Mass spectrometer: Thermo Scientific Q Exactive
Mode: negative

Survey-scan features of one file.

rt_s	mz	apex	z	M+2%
163	269.610	5.1e5	-	-
163	446.355	4.9e5	-	-
163	499.293	4.1e5	-	-
163	697.284	3.4e5	-	-
163	405.207	3.2e5	-	-
163	400.305	3.2e5	1	-
163	487.400	2.7e5	-	-
163	420.249	2.6e5	-	-
163	133.991	2.6e5	-	-
163	180.038	1.8e5	-	-
163	467.242	1.8e5	-	-
163	477.112	1.6e5	-	-
163	406.210	1.4e5	-	-
163	415.306	8.8e5	-	-
163	456.168	7.3e5	-	-
163	529.256	5.5e5	1	-
163	501.416	3.4e5	-	-
163	421.299	3.4e5	-	-
163	533.288	2.9e5	-	-
163	457.226	2.5e5	-	-
163	262.620	2.5e5	-	-
163	359.046	2.4e5	-	-
163	431.338	2.3e5	-	-
163	337.167	2.3e5	-	-
163	199.134	1.9e5	-	-
163	207.012	1.7e5	-	-
163	258.991	1.3e5	-	-
164	461.290	7.9e5	1	-
164	531.272	7.7e5	1	-
164	454.171	7.4e5	-	-
164	225.025	5.1e5	-	-
164	135.012	4.9e5	-	-
164	473.383	4.3e5	-	-
164	496.272	4.1e5	-	-
164	314.975	4.0e5	-	-
164	80.940	3.2e5	-	-
164	586.512	3.0e5	-	-
164	459.332	2.8e5	-	-
164	463.306	2.6e5	-	-
164	151.040	2.4e5	-	-
164	379.015	2.4e5	-	-
164	140.986	2.2e5	-	-
164	279.160	2.0e5	-	-
164	283.419	1.7e5	-	-
164	185.027	1.5e5	-	-
164	418.606	3.4e5	-	-
164	180.033	2.6e5	-	-
164	479.110	2.5e5	-	-
164	262.002	2.4e5	-	-
164	715.608	2.1e5	-	-
164	358.304	2.1e5	-	-
164	611.524	2.0e5	-	-
164	542.242	1.8e5	-	-
164	515.267	1.7e5	-	-
164	363.165	1.4e5	-	-
164	537.342	1.3e5	-	-
164	224.027	8.4e5	-	-
164	511.305	6.7e5	1	-
164	397.185	4.2e5	-	-
164	481.256	2.9e5	-	-
164	723.594	2.5e5	-	-
164	611.246	1.8e5	-	-
164	275.045	1.6e5	-	-
165	349.086	2.4e5	-	-
165	561.309	1.8e5	-	-
165	208.043	1.7e5	-	-
165	246.991	5.8e5	-	-
165	246.007	5.8e5	-	-
165	336.159	5.6e5	-	-
165	250.001	4.1e5	-	-
165	203.002	3.4e5	-	-
165	158.060	3.3e5	-	-
165	255.100	2.5e5	-	-
165	283.415	1.9e5	-	-
165	309.101	1.9e5	-	-
165	373.278	1.8e5	-	-
165	695.563	8.1e5	1	-
165	357.301	7.6e5	-	-
165	179.034	7.4e5	-	-
165	84.951	6.0e5	-	-
165	297.614	5.6e5	-	-
165	594.240	5.4e5	1	-
165	223.134	4.4e5	-	-
165	135.971	3.7e5	-	-
165	376.269	3.6e5	-	-
165	410.221	3.6e5	-	-
165	71.013	3.1e5	-	-
165	100.737	2.8e5	-	-
165	233.012	2.5e5	-	-
165	401.291	2.4e5	-	-
165	652.293	2.4e5	-	-
165	190.014	2.3e5	-	-
165	423.686	2.0e5	-	-
165	621.400	1.9e5	-	-
165	279.029	1.9e5	-	-
166	156.963	7.8e5	-	-
166	267.090	5.8e5	-	-
166	609.509	5.0e5	-	-
166	687.578	4.4e5	1	-
166	240.064	3.4e5	-	-
166	556.331	2.8e5	-	-
166	455.175	2.2e5	-	-
166	79.957	2.2e5	-	-
166	694.566	2.0e5	-	-
166	259.969	1.1e5	-	-
166	667.531	8.8e5	1	-
166	390.547	8.4e5	-	-
166	325.183	8.0e5	1	-
166	96.960	5.9e5	-	-
166	188.075	2.3e5	-	-
166	358.209	2.1e5	-	-
166	264.008	2.0e5	-	-
166	313.111	1.7e5	-	-
166	150.056	1.1e5	-	-
166	311.168	8.0e5	1	-
166	112.955	7.1e5	-	-
166	93.034	6.6e5	-	-
166	554.314	6.5e5	1	-
166	297.153	4.7e5	-	-
166	429.195	3.8e5	-	-
166	265.147	3.5e5	-	-
166	172.991	3.2e5	-	-
166	438.294	3.1e5	-	-
166	136.991	2.5e5	-	-
166	171.012	2.2e5	-	-
166	230.012	1.0e5	-	-
166	264.636	6.9e5	2	-
166	372.275	6.6e5	-	-
166	659.546	5.3e5	1	-
166	116.928	5.2e5	-	-
166	547.293	2.9e5	-	-
166	297.621	2.3e5	-	-
166	339.199	2.1e5	-	-
166	283.110	2.1e5	-	-
166	157.050	2.0e5	-	-
166	102.027	1.7e5	-	-
166	250.993	1.7e5	-	-
166	263.013	1.7e5	-	-
167	153.981	4.3e5	-	-
167	616.222	2.1e5	-	-
167	137.024	4.0e5	-	-
167	503.208	2.8e5	-	-
167	666.535	2.8e5	-	-
167	416.310	2.5e5	-	-
167	368.246	6.6e5	-	-
167	357.206	4.7e5	-	-
167	451.305	3.9e5	-	-
167	418.056	3.0e5	-	-
167	407.257	2.9e5	-	-
167	122.975	2.8e5	-	-
167	530.278	2.2e5	-	-
167	154.014	1.9e5	-	-
167	97.450	1.9e5	-	-
167	391.545	1.9e5	-	-
167	415.138	1.9e5	-	-
167	181.017	1.7e5	-	-
168	115.920	6.2e5	-	-
168	265.074	6.2e5	-	-
168	297.243	6.0e5	1	-
168	585.509	5.6e5	-	-
168	371.281	4.1e5	-	-
168	373.258	3.8e5	-	-
168	298.046	2.1e5	-	-
168	130.944	3.2e5	-	-
168	446.355	2.0e5	-	-
168	519.202	1.7e5	-	-
168	168.066	1.4e5	-	-
168	451.205	4.7e5	-	-
168	116.928	3.8e5	-	-
168	771.504	2.5e5	-	-
168	550.246	1.2e5	-	-
169	453.203	4.1e5	-	-
169	451.169	3.4e5	-	-
169	315.057	1.7e5	-	-
169	483.251	1.4e5	-	-
169	227.201	5.9e5	-	-
169	417.602	5.7e5	-	-
169	743.472	4.3e5	-	-
169	532.031	4.0e5	-	-
169	299.044	2.8e5	-	-
169	448.065	2.0e5	-	-
169	165.055	1.7e5	-	-
169	95.980	1.5e5	-	-
169	100.933	1.5e5	-	-
169	131.071	1.5e5	-	-
169	831.526	1.4e5	-	-
169	120.016	1.3e5	-	-
169	367.253	1.1e5	-	-
169	803.494	3.1e5	-	-
169	457.185	3.1e5	-	-
169	476.191	2.5e5	-	-
169	611.958	2.5e5	-	-
169	827.400	1.8e5	-	-
169	772.507	1.7e5	-	-
169	379.015	1.6e5	-	-
169	139.076	1.3e5	-	-
169	167.035	1.2e5	-	-
170	129.092	7.6e5	-	-
170	183.066	5.3e5	-	-
170	329.190	5.3e5	-	-
170	476.227	3.2e5	-	-
170	613.956	3.1e5	-	-
170	496.124	2.3e5	-	-
170	133.066	2.0e5	-	-
170	459.369	1.8e5	-	-
170	481.254	1.7e5	-	-
170	124.991	1.6e5	-	-
170	137.986	1.6e5	-	-
170	359.207	1.4e5	-	-
170	472.893	2.5e5	-	-
170	744.476	1.9e5	-	-
170	547.080	1.7e5	-	-
170	335.150	1.6e5	-	-
170	112.971	1.4e5	-	-
170	230.996	1.3e5	-	-
170	377.283	1.3e5	-	-
170	333.228	4.0e5	-	-
170	472.886	2.6e5	-	-
170	85.029	2.5e5	-	-
170	280.127	2.4e5	-	-
170	239.129	1.5e5	-	-
170	495.120	8.2e5	-	-
170	478.226	4.5e5	1	-
170	533.217	3.2e5	-	-
170	473.548	2.7e5	-	-
170	568.173	2.7e5	-	-
170	260.034	2.4e5	-	-
170	577.374	2.3e5	-	-
170	116.050	1.9e5	-	-
170	409.272	1.9e5	-	-
170	633.509	1.9e5	-	-
170	127.040	1.5e5	-	-
170	479.338	1.4e5	-	-
170	549.078	1.4e5	-	-
170	172.957	1.4e5	-	-
170	254.882	1.3e5	-	-
170	337.167	1.3e5	-	-
170	252.884	1.2e5	-	-
170	486.231	1.2e5	-	-
170	637.540	1.1e5	-	-
170	285.207	1.0e5	-	-
171	373.045	7.1e5	-	-
171	467.154	6.9e5	1	-
171	461.347	5.6e5	1	-
171	403.269	5.1e5	1	-
171	570.170	2.8e5	-	-
171	375.042	2.1e5	-	-
171	611.525	2.1e5	-	-
171	373.296	2.0e5	-	-
171	118.030	1.6e5	-	-
171	215.165	1.5e5	-	-
171	610.513	1.4e5	-	-
171	119.976	1.3e5	-	-
171	300.987	1.2e5	-	-
171	132.045	1.1e5	-	-
171	198.113	1.0e5	-	-
171	828.403	1.0e5	-	-
171	215.015	2.6e5	-	-
171	227.129	2.0e5	-	-
171	449.219	1.5e5	-	-
171	327.181	1.5e5	-	-
171	149.060	1.4e5	-	-
171	288.619	1.2e5	-	-
171	313.119	4.0e5	1	-
171	459.202	3.7e5	-	-
171	175.024	2.7e5	-	-
171	492.278	1.9e5	-	-
171	113.024	1.3e5	-	-
171	347.243	1.3e5	-	-
171	185.154	1.2e5	-	-
171	228.205	1.1e5	-	-
172	453.221	3.3e5	1	90
172	299.259	1.9e5	-	-
172	385.178	1.5e5	-	-
172	283.155	1.5e5	-	-
172	169.087	1.5e5	-	-
172	264.073	1.4e5	-	-
172	505.186	1.0e5	-	-
172	436.140	4.6e5	-	-
172	448.216	3.4e5	-	-
172	467.103	3.1e5	-	-
172	465.103	3.0e5	-	-
172	178.844	2.8e5	-	-
172	151.040	2.2e5	-	-
172	136.040	1.9e5	-	-
172	201.113	1.1e5	-	-
172	277.217	1.0e5	-	-
172	389.055	4.2e5	-	-
172	460.216	4.2e5	1	-
172	162.056	2.8e5	-	-
172	180.842	2.8e5	-	-
172	926.472	2.1e5	-	-
172	448.174	2.1e5	-	-
172	113.061	1.2e5	-	-
172	655.551	1.2e5	-	-
173	174.059	3.2e5	-	-
173	345.191	1.2e5	-	-
173	490.263	4.7e5	1	-
173	464.247	2.6e5	-	-
173	331.191	2.5e5	-	-
173	226.061	2.3e5	-	-
173	466.263	1.6e5	-	-
173	447.204	1.5e5	-	-
173	221.104	1.5e5	-	-
173	436.291	1.1e5	-	-
173	352.212	1.1e5	-	-
173	344.157	1.1e5	-	-
173	166.040	4.7e5	-	-
173	923.503	4.0e5	1	-
173	462.232	3.5e5	1	-
173	270.617	3.5e5	-	-
173	100.004	3.1e5	-	-
173	142.917	2.7e5	-	-
173	185.118	2.2e5	-	-
173	374.045	2.1e5	-	-
173	437.143	1.3e5	-	-
173	255.009	1.2e5	-	-
173	420.146	1.1e5	-	-
174	149.009	4.6e5	-	-
174	135.045	3.5e5	-	-
174	264.625	1.8e5	-	-
174	211.097	1.7e5	-	-
174	155.071	1.5e5	-	-
174	269.139	1.1e5	-	-
174	313.238	5.7e5	1	-
174	417.044	2.2e5	-	-
174	361.223	1.5e5	-	-
174	281.139	1.2e5	-	-
174	183.102	1.2e5	-	-
174	169.050	1.1e5	-	-
174	213.077	1.1e5	-	-
174	489.342	1.0e5	-	-
174	513.905	3.9e5	1	-
174	704.295	2.0e5	1	-
174	209.118	1.0e5	-	-
174	140.919	2.4e5	-	-
174	574.268	2.2e5	-	-
174	309.280	1.0e5	-	-
175	171.102	5.7e5	-	-
175	405.286	3.4e5	1	-
175	122.033	3.2e5	-	-
175	260.104	3.2e5	-	-
175	76.970	2.8e5	-	-
175	681.376	2.6e5	1	-
175	297.170	1.4e5	-	-
175	271.119	1.2e5	-	-
175	112.985	1.2e5	-	-
175	213.113	1.1e5	-	-
175	271.625	4.1e5	-	-
175	333.207	3.0e5	-	-
175	351.218	2.3e5	-	-
175	617.390	2.1e5	1	-
175	241.039	5.3e5	-	-
175	513.917	3.6e5	-	-
175	209.045	3.1e5	-	-
175	461.311	2.1e5	-	-
175	431.338	1.4e5	-	-
176	479.373	4.1e5	1	-
176	159.064	4.0e5	-	-
176	206.082	2.2e5	-	-
176	465.334	1.2e5	-	-
176	462.196	1.1e5	-	-
176	317.175	1.0e5	-	-
177	464.330	6.8e5	-	-
177	449.173	3.0e5	-	-
177	436.216	2.5e5	-	-
177	661.416	2.4e5	1	-
177	857.517	2.2e5	1	-
177	885.548	1.9e5	1	-
177	365.015	1.9e5	-	-
177	277.015	1.8e5	-	-
177	467.314	1.7e5	-	-
177	461.181	1.5e5	-	-
177	311.223	1.3e5	-	-
177	421.155	1.2e5	-	-
177	434.200	1.1e5	-	-
177	357.061	1.1e5	-	-
177	440.247	1.0e5	-	-
177	439.283	8.1e5	1	-
177	136.891	6.8e5	-	-
177	408.185	3.6e5	1	-
177	146.024	2.8e5	-	-
177	504.242	1.6e5	-	-
177	762.507	1.2e5	-	-
177	132.900	1.1e5	-	-
178	135.894	2.4e5	-	-
178	339.145	1.6e5	-	-
178	194.057	2.3e5	-	-
178	412.216	4.1e5	1	-
178	166.062	2.6e5	-	-
178	384.185	1.7e5	-	-
179	353.013	4.6e5	1	41
179	441.279	2.4e5	-	-
179	300.025	1.8e5	-	-
179	347.207	1.5e5	-	-
179	333.192	1.4e5	-	-
179	681.400	1.1e5	-	-
179	299.026	7.2e5	-	-
179	317.161	4.5e5	-	-
179	705.442	1.6e5	-	-
